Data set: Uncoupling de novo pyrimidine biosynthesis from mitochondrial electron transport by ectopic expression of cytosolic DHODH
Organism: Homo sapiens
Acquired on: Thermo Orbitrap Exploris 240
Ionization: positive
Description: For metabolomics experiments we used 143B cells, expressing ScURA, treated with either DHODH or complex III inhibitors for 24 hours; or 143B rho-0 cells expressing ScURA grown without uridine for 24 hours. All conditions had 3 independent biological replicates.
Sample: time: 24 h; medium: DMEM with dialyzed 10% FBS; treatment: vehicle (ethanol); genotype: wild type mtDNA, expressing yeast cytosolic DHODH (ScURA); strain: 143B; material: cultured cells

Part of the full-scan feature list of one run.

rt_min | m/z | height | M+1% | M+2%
5.94 | 104.107 | 7.3e4 | - | -
5.94 | 124.897 | 6.6e4 | - | -
5.94 | 275.098 | 6.2e4 | - | -
5.96 | 309.148 | 2.8e5 | 16 | -
5.96 | 80.948 | 1.6e5 | - | -
5.96 | 407.099 | 1.1e5 | - | -
5.96 | 226.925 | 9.0e4 | - | -
5.96 | 116.082 | 7.9e4 | - | -
5.97 | 190.107 | 8.9e5 | - | -
5.97 | 116.075 | 2.3e5 | - | -
5.97 | 116.080 | 7.1e4 | - | -
5.97 | 165.112 | 6.2e4 | - | -
5.99 | 116.063 | 1.2e5 | - | -
5.99 | 349.994 | 9.0e4 | - | -
5.99 | 211.105 | 8.4e4 | - | -
6.00 | 130.159 | 3.3e5 | 13 | -
6.00 | 351.991 | 7.2e4 | - | -
6.00 | 82.945 | 6.3e4 | - | -
6.02 | 292.036 | 2.6e5 | - | -
6.02 | 294.033 | 7.6e4 | - | -
6.05 | 130.159 | 2.9e5 | 15 | -
6.05 | 277.199 | 2.3e5 | - | -
6.05 | 354.036 | 1.6e5 | - | -
6.05 | 164.930 | 7.7e4 | - | -
6.05 | 284.099 | 7.6e4 | - | -
6.07 | 248.124 | 1.4e5 | - | -
6.07 | 147.076 | 9.8e4 | - | -
6.07 | 188.035 | 7.2e4 | - | -
6.08 | 147.044 | 4.8e5 | - | -
6.08 | 410.041 | 6.4e4 | - | -
6.10 | 182.075 | 2.5e5 | - | -
6.10 | 212.088 | 1.9e5 | - | -
6.10 | 142.948 | 1.3e5 | - | -
6.11 | 189.123 | 4.0e5 | 15 | -
6.11 | 182.072 | 1.3e5 | - | -
6.13 | 198.953 | 1.6e5 | - | -
6.13 | 400.115 | 9.3e4 | - | -
6.13 | 168.069 | 7.3e4 | - | -
6.14 | 179.040 | 8.4e5 | - | -
6.14 | 378.133 | 5.3e5 | 17 | -
6.14 | 240.142 | 2.5e5 | - | -
6.14 | 212.103 | 1.9e5 | - | -
6.14 | 420.213 | 8.0e4 | - | -
6.14 | 365.207 | 6.6e4 | - | -
6.14 | 181.999 | 6.4e4 | - | -
6.14 | 222.097 | 6.3e4 | - | -
6.16 | 220.935 | 1.5e5 | - | -
6.16 | 437.133 | 1.4e5 | - | -
6.16 | 261.145 | 8.2e4 | - | -
6.16 | 226.927 | 7.4e4 | - | -
6.16 | 220.037 | 7.1e4 | - | -
6.19 | 182.076 | 4.7e5 | - | -
6.19 | 166.053 | 4.3e5 | - | -
6.19 | 212.088 | 2.5e5 | - | -
6.19 | 227.048 | 1.5e5 | - | -
6.19 | 100.039 | 1.0e5 | - | -
6.19 | 393.169 | 8.3e4 | - | -
6.19 | 260.058 | 7.1e4 | - | -
6.19 | 120.053 | 6.4e4 | - | -
6.21 | 182.084 | 1.0e6 | - | -
6.21 | 212.099 | 5.4e5 | - | -
6.21 | 182.087 | 4.4e5 | - | -
6.21 | 575.130 | 1.9e5 | 27 | -
6.21 | 182.089 | 1.8e5 | - | -
6.21 | 363.155 | 1.4e5 | - | -
6.21 | 284.004 | 1.4e5 | - | -
6.21 | 385.137 | 9.9e4 | - | -
6.21 | 597.112 | 6.6e4 | - | -
6.22 | 204.087 | 1.4e5 | - | -
6.22 | 223.108 | 1.3e5 | - | -
6.22 | 346.004 | 9.8e4 | - | -
6.22 | 242.019 | 9.1e4 | - | -
6.22 | 193.134 | 8.8e4 | - | -
6.22 | 95.049 | 8.6e4 | - | -
6.22 | 206.081 | 8.1e4 | - | -
6.24 | 119.049 | 6.7e5 | - | -
6.24 | 204.063 | 4.8e5 | 14 | -
6.24 | 195.123 | 4.6e5 | - | -
6.24 | 213.092 | 1.2e5 | - | -
6.24 | 194.045 | 1.1e5 | - | -
6.24 | 120.066 | 1.1e5 | - | -
6.24 | 199.108 | 8.5e4 | - | -
6.24 | 186.076 | 6.6e4 | - | -
6.24 | 78.786 | 6.2e4 | - | -
6.25 | 183.078 | 3.0e5 | - | -
6.25 | 429.101 | 2.7e5 | - | -
6.25 | 166.086 | 1.8e5 | - | -
6.25 | 220.118 | 1.7e5 | - | -
6.25 | 150.058 | 1.4e5 | - | -
6.25 | 130.050 | 1.4e5 | - | -
6.25 | 107.049 | 9.0e4 | - | -
6.25 | 172.097 | 8.6e4 | - | -
6.25 | 196.060 | 6.9e4 | - | -
6.25 | 121.065 | 6.7e4 | - | -
6.27 | 122.081 | 1.0e6 | 5 | -
6.27 | 182.086 | 6.4e5 | 10 | 71
6.27 | 181.038 | 5.2e5 | - | -
6.27 | 148.047 | 1.4e5 | - | -
6.27 | 786.165 | 1.4e5 | - | -
6.27 | 165.059 | 1.1e5 | - | -
6.27 | 479.094 | 1.1e5 | - | -
6.28 | 162.112 | 7.3e5 | 8 | -
6.28 | 203.053 | 2.1e5 | - | -
6.28 | 364.117 | 1.1e5 | - | -
6.28 | 127.039 | 8.9e4 | - | -
6.30 | 122.081 | 1.1e6 | 5 | -
6.30 | 119.049 | 7.4e5 | - | -
6.30 | 148.043 | 3.6e5 | - | -
6.30 | 457.112 | 3.4e5 | 20 | -
6.30 | 214.099 | 2.9e5 | - | -
6.30 | 79.230 | 2.3e5 | - | -
6.30 | 198.097 | 1.1e5 | - | -
6.30 | 226.927 | 8.3e4 | - | -
6.31 | 224.059 | 1.8e5 | - | -
6.31 | 91.054 | 1.4e5 | - | -
6.31 | 215.094 | 1.3e5 | - | -
6.31 | 487.060 | 9.6e4 | - | -
6.31 | 145.050 | 9.0e4 | - | -
6.31 | 383.218 | 8.7e4 | - | -
6.33 | 166.107 | 1.0e5 | - | -
6.35 | 213.095 | 2.6e5 | - | -
6.35 | 79.008 | 2.6e5 | - | -
6.35 | 85.028 | 1.1e5 | - | -
6.36 | 180.087 | 3.7e5 | - | -
6.36 | 146.118 | 2.6e5 | - | -
6.36 | 234.108 | 1.0e5 | - | -
6.36 | 214.102 | 8.8e4 | - | -
6.36 | 302.071 | 6.8e4 | - | -
6.38 | 79.452 | 2.4e5 | - | -
6.38 | 79.674 | 1.2e5 | - | -
6.39 | 151.096 | 3.4e5 | - | -
6.41 | 684.203 | 6.8e4 | - | -
6.42 | 181.038 | 8.3e5 | - | -
6.42 | 198.089 | 8.8e4 | - | -
6.42 | 274.092 | 7.3e4 | - | -
6.47 | 711.055 | 1.6e5 | - | -
6.47 | 230.113 | 7.8e4 | - | -
6.47 | 212.105 | 6.5e4 | - | -
6.49 | 79.674 | 1.8e5 | - | -
6.50 | 181.038 | 1.1e6 | - | -
6.50 | 132.066 | 1.2e5 | - | -
6.50 | 336.275 | 8.6e4 | - | -
6.53 | 78.786 | 1.9e5 | - | -
6.53 | 249.108 | 1.7e5 | - | -
6.53 | 247.129 | 1.5e5 | - | -
6.55 | 474.552 | 8.2e4 | - | -
6.56 | 235.093 | 1.3e5 | - | -
6.58 | 79.674 | 2.2e5 | - | -
6.58 | 505.048 | 8.7e4 | - | -
6.58 | 371.113 | 8.2e4 | - | -
6.59 | 149.027 | 6.5e4 | - | -
6.61 | 554.556 | 8.9e4 | - | -
6.61 | 452.045 | 8.5e4 | - | -
6.61 | 715.097 | 6.5e4 | - | -
6.63 | 195.123 | 4.5e5 | - | -
6.63 | 60.081 | 6.9e4 | - | -
6.64 | 275.135 | 3.6e5 | 13 | -
6.64 | 872.077 | 2.0e5 | - | -
6.64 | 366.549 | 1.5e5 | - | -
6.66 | 364.552 | 1.9e5 | - | -
6.66 | 392.052 | 1.3e5 | - | -
6.66 | 173.021 | 8.3e4 | - | -
6.66 | 713.026 | 8.1e4 | - | -
6.66 | 711.039 | 8.0e4 | - | -
6.66 | 390.055 | 6.9e4 | - | -
6.67 | 397.045 | 9.7e4 | - | -
6.67 | 553.557 | 9.4e4 | - | -
6.67 | 558.051 | 8.6e4 | - | -
6.67 | 88.064 | 8.6e4 | - | -
6.67 | 344.091 | 8.3e4 | - | -
6.67 | 555.555 | 7.1e4 | - | -
6.69 | 391.054 | 5.8e5 | - | -
6.69 | 710.070 | 4.4e5 | - | -
6.69 | 442.060 | 3.9e5 | - | -
6.69 | 662.061 | 2.3e5 | - | -
6.69 | 873.075 | 1.9e5 | - | -
6.69 | 183.035 | 1.7e5 | - | -
6.69 | 471.557 | 1.5e5 | - | -
6.69 | 183.087 | 8.4e4 | - | -
6.69 | 286.044 | 8.3e4 | - | -
6.69 | 715.105 | 8.1e4 | - | -
6.69 | 715.032 | 6.5e4 | - | -
6.70 | 551.062 | 7.4e5 | - | -
6.70 | 497.060 | 4.2e5 | - | -
6.70 | 417.555 | 3.6e5 | - | -
6.70 | 450.048 | 3.3e5 | - | -
6.70 | 608.059 | 3.0e5 | - | -
6.70 | 495.063 | 1.8e5 | - | -
6.70 | 279.119 | 1.0e5 | - | -
6.70 | 708.073 | 9.8e4 | - | -
6.70 | 180.038 | 8.6e4 | - | -
6.70 | 288.041 | 7.1e4 | - | -
6.70 | 607.560 | 6.9e4 | 41 | -
6.70 | 712.567 | 6.3e4 | - | -
6.72 | 501.054 | 4.4e5 | 8 | -
6.72 | 232.044 | 3.0e5 | - | -
6.72 | 389.057 | 2.4e5 | - | -
6.72 | 874.074 | 1.9e5 | - | -
6.72 | 720.055 | 1.5e5 | - | -
6.72 | 314.544 | 7.7e4 | - | -
6.73 | 721.055 | 8.0e5 | 7 | 26
6.73 | 393.051 | 6.5e5 | - | -
6.73 | 418.554 | 5.5e5 | - | -
6.73 | 79.452 | 5.1e5 | - | -
6.73 | 344.042 | 4.9e5 | - | -
6.73 | 419.552 | 4.7e5 | - | -
6.73 | 311.549 | 2.7e5 | - | -
6.73 | 230.047 | 2.2e5 | - | -
6.73 | 876.071 | 1.4e5 | - | -
6.73 | 88.112 | 1.1e5 | - | -
6.73 | 363.553 | 9.5e4 | - | -
6.73 | 821.071 | 6.4e4 | - | -
6.75 | 79.008 | 5.5e5 | - | -
6.75 | 499.057 | 5.4e5 | - | -
6.75 | 607.060 | 5.1e5 | - | -
6.75 | 660.064 | 3.4e5 | - | -
6.75 | 556.054 | 3.3e5 | 42 | -
6.75 | 78.786 | 2.6e5 | - | -
6.75 | 337.051 | 2.5e5 | - | -
6.75 | 604.065 | 2.4e5 | - | -
6.75 | 656.070 | 2.1e5 | - | -
6.75 | 443.058 | 1.7e5 | - | -
6.75 | 313.546 | 1.6e5 | - | -
6.75 | 310.550 | 1.5e5 | - | -
6.75 | 664.058 | 1.4e5 | - | -
6.75 | 234.041 | 1.4e5 | - | -
6.75 | 871.078 | 1.2e5 | - | -
6.75 | 473.554 | 1.2e5 | - | -
6.75 | 552.559 | 1.0e5 | - | -
6.75 | 346.039 | 8.7e4 | - | -
6.75 | 819.073 | 8.6e4 | - | -
6.75 | 470.558 | 7.5e4 | - | -
6.75 | 715.023 | 7.4e4 | - | -
6.75 | 445.554 | 6.6e4 | - | -
6.76 | 553.059 | 1.0e6 | - | -
6.76 | 552.060 | 9.8e5 | - | -
6.76 | 554.057 | 8.6e5 | - | -
6.76 | 289.041 | 7.2e5 | - | -
6.76 | 716.061 | 6.7e5 | - | -
6.76 | 79.230 | 6.2e5 | - | -
6.76 | 555.056 | 5.2e5 | - | -
6.76 | 605.063 | 4.5e5 | - | -
6.76 | 550.063 | 4.4e5 | - | -
6.76 | 420.551 | 3.6e5 | - | -
6.76 | 606.062 | 3.6e5 | - | -
6.76 | 79.674 | 2.9e5 | - | -
6.76 | 312.547 | 2.4e5 | - | -
6.76 | 341.045 | 2.2e5 | - | -
6.76 | 603.066 | 2.2e5 | - | -
6.76 | 365.550 | 2.2e5 | - | -
6.76 | 421.549 | 1.9e5 | - | -
6.76 | 291.038 | 1.4e5 | - | -
6.76 | 472.556 | 1.1e5 | - | -
6.76 | 79.896 | 1.1e5 | - | -
6.76 | 367.547 | 1.0e5 | - | -
6.76 | 394.049 | 1.0e5 | - | -
6.76 | 178.041 | 8.7e4 | - | -
6.76 | 551.561 | 8.0e4 | - | -
6.76 | 343.042 | 7.9e4 | - | -
6.76 | 870.080 | 7.0e4 | - | -
6.78 | 339.048 | 4.0e5 | - | -
6.78 | 395.048 | 3.4e5 | - | -
6.78 | 658.067 | 3.1e5 | - | -
6.78 | 609.057 | 2.4e5 | 35 | 41
6.78 | 503.051 | 2.1e5 | - | -
6.78 | 875.072 | 1.6e5 | - | -
6.78 | 416.557 | 1.5e5 | - | -
6.78 | 549.065 | 1.3e5 | - | -
6.78 | 422.548 | 9.5e4 | - | -
6.78 | 877.070 | 8.0e4 | - | -
6.78 | 196.067 | 6.4e4 | - | -
6.80 | 195.123 | 4.6e5 | - | -
6.81 | 176.971 | 3.2e5 | - | -
6.81 | 158.154 | 8.8e4 | - | -
6.84 | 274.092 | 9.2e5 | - | -
6.84 | 182.081 | 7.7e5 | - | -
6.84 | 292.103 | 7.4e5 | - | -
6.84 | 133.061 | 4.2e5 | - | -
6.84 | 322.107 | 2.6e5 | - | -
6.84 | 198.953 | 1.6e5 | - | -
6.84 | 212.088 | 1.6e5 | - | -
6.84 | 385.129 | 1.4e5 | - | -
6.84 | 220.935 | 1.4e5 | - | -
6.84 | 212.103 | 1.3e5 | - | -
6.84 | 76.039 | 1.1e5 | - | -
6.84 | 164.930 | 9.5e4 | - | -
6.84 | 289.049 | 8.2e4 | - | -
6.84 | 247.129 | 8.0e4 | - | -
6.84 | 220.093 | 7.8e4 | - | -
6.86 | 205.068 | 4.8e5 | - | -
6.86 | 384.150 | 3.4e5 | - | -
6.86 | 350.102 | 2.0e5 | - | -
6.86 | 204.087 | 1.9e5 | - | -
6.86 | 80.948 | 1.5e5 | - | -
6.86 | 222.097 | 1.2e5 | - | -
6.86 | 177.025 | 1.2e5 | - | -
6.86 | 282.118 | 1.2e5 | - | -
6.86 | 345.003 | 9.6e4 | - | -
6.86 | 142.948 | 9.2e4 | - | -
6.86 | 722.017 | 8.7e4 | - | -
6.86 | 244.118 | 7.8e4 | - | -
6.86 | 355.171 | 7.6e4 | - | -
6.86 | 156.984 | 7.5e4 | - | -
6.86 | 183.996 | 6.6e4 | - | -
6.86 | 366.140 | 6.5e4 | - | -
6.87 | 292.036 | 1.4e5 | - | -
6.87 | 718.023 | 1.2e5 | - | -
6.87 | 343.006 | 1.0e5 | - | -
6.87 | 236.150 | 9.1e4 | - | -
6.87 | 290.003 | 8.7e4 | - | -
6.87 | 720.020 | 8.6e4 | - | -
6.87 | 716.026 | 8.3e4 | - | -
6.87 | 226.107 | 8.3e4 | - | -
6.89 | 220.118 | 2.9e5 | - | -
6.89 | 178.123 | 1.5e5 | - | -
6.90 | 190.107 | 1.0e6 | - | -
6.92 | 168.077 | 3.3e5 | - | -
6.92 | 188.103 | 2.9e5 | - | -
6.92 | 351.114 | 2.0e5 | - | -
6.92 | 284.197 | 1.8e5 | - | -
6.92 | 617.220 | 9.6e4 | - | -
6.92 | 413.177 | 7.9e4 | - | -
6.92 | 103.087 | 6.3e4 | - | -
6.94 | 354.077 | 4.1e5 | - | -
6.94 | 315.159 | 1.2e5 | - | -
6.94 | 474.162 | 7.9e4 | - | -
6.94 | 339.264 | 7.0e4 | - | -
6.94 | 242.054 | 6.8e4 | - | -
6.95 | 226.080 | 5.2e5 | - | -
6.95 | 543.183 | 2.7e5 | - | -
6.95 | 422.106 | 1.7e5 | - | -
6.95 | 314.085 | 1.5e5 | - | -
6.95 | 275.096 | 1.1e5 | - | -
6.95 | 641.202 | 9.3e4 | - | -
6.95 | 293.106 | 7.3e4 | - | -
6.95 | 257.153 | 7.1e4 | - | -
6.97 | 429.172 | 2.9e5 | - | -
6.97 | 348.070 | 1.6e5 | - | -
6.97 | 589.198 | 1.5e5 | - | -
6.98 | 250.051 | 9.7e5 | - | -
6.98 | 204.098 | 1.8e5 | - | -
6.98 | 405.190 | 1.6e5 | - | -
6.98 | 375.117 | 1.5e5 | - | -
6.98 | 565.166 | 1.1e5 | - | -
6.98 | 274.187 | 1.0e5 | - | -
6.98 | 611.181 | 8.5e4 | - | -
6.98 | 495.117 | 8.1e4 | - | -
6.98 | 389.214 | 7.7e4 | - | -
6.98 | 242.075 | 7.6e4 | - | -
6.98 | 342.166 | 7.5e4 | - | -
6.98 | 732.554 | 7.0e4 | - | -
6.98 | 361.208 | 6.8e4 | - | -
6.98 | 252.049 | 6.7e4 | - | -
6.98 | 429.160 | 6.4e4 | - | -
6.98 | 187.071 | 6.2e4 | - | -
7.00 | 406.132 | 1.1e6 | 19 | -
7.00 | 263.074 | 9.4e5 | - | -
7.00 | 298.097 | 2.3e5 | - | -
7.00 | 180.087 | 2.3e5 | - | -
7.00 | 260.172 | 2.1e5 | - | -
7.00 | 246.181 | 1.3e5 | - | -
7.00 | 402.134 | 1.1e5 | - | -
7.00 | 400.244 | 1.1e5 | - | -
7.00 | 299.053 | 1.0e5 | - | -
7.00 | 158.081 | 7.3e4 | - | -
7.00 | 165.033 | 7.1e4 | - | -
7.00 | 335.279 | 7.1e4 | - | -
7.00 | 283.988 | 6.9e4 | - | -
7.00 | 117.066 | 6.8e4 | - | -
7.00 | 180.003 | 6.5e4 | - | -
7.00 | 277.071 | 6.4e4 | - | -
7.01 | 401.214 | 3.4e5 | - | -
7.01 | 236.073 | 3.2e5 | - | -
7.01 | 331.154 | 1.3e5 | - | -
7.01 | 250.086 | 1.1e5 | - | -
7.01 | 168.123 | 9.6e4 | - | -
7.01 | 230.079 | 9.5e4 | - | -
7.01 | 202.069 | 6.2e4 | - | -
7.01 | 209.154 | 6.2e4 | - | -
7.03 | 358.197 | 4.8e5 | - | -
7.03 | 810.134 | 4.6e5 | 27 | -
7.03 | 396.129 | 3.0e5 | - | -
7.03 | 305.070 | 2.7e5 | - | -
7.03 | 233.113 | 2.3e5 | - | -
7.03 | 198.043 | 1.7e5 | - | -
7.03 | 142.047 | 1.6e5 | - | -
7.03 | 373.208 | 1.4e5 | - | -
7.03 | 415.002 | 1.3e5 | - | -
7.03 | 238.129 | 1.2e5 | - | -
7.03 | 399.188 | 1.2e5 | - | -
7.03 | 214.012 | 1.1e5 | - | -
7.03 | 474.256 | 9.9e4 | - | -
7.03 | 322.111 | 9.8e4 | - | -
7.03 | 112.087 | 9.1e4 | - | -
7.03 | 251.186 | 9.1e4 | - | -
7.03 | 245.113 | 9.0e4 | - | -
7.03 | 279.159 | 8.9e4 | - | -
7.03 | 502.276 | 7.8e4 | - | -
7.03 | 101.060 | 7.6e4 | - | -
7.03 | 382.141 | 7.1e4 | - | -
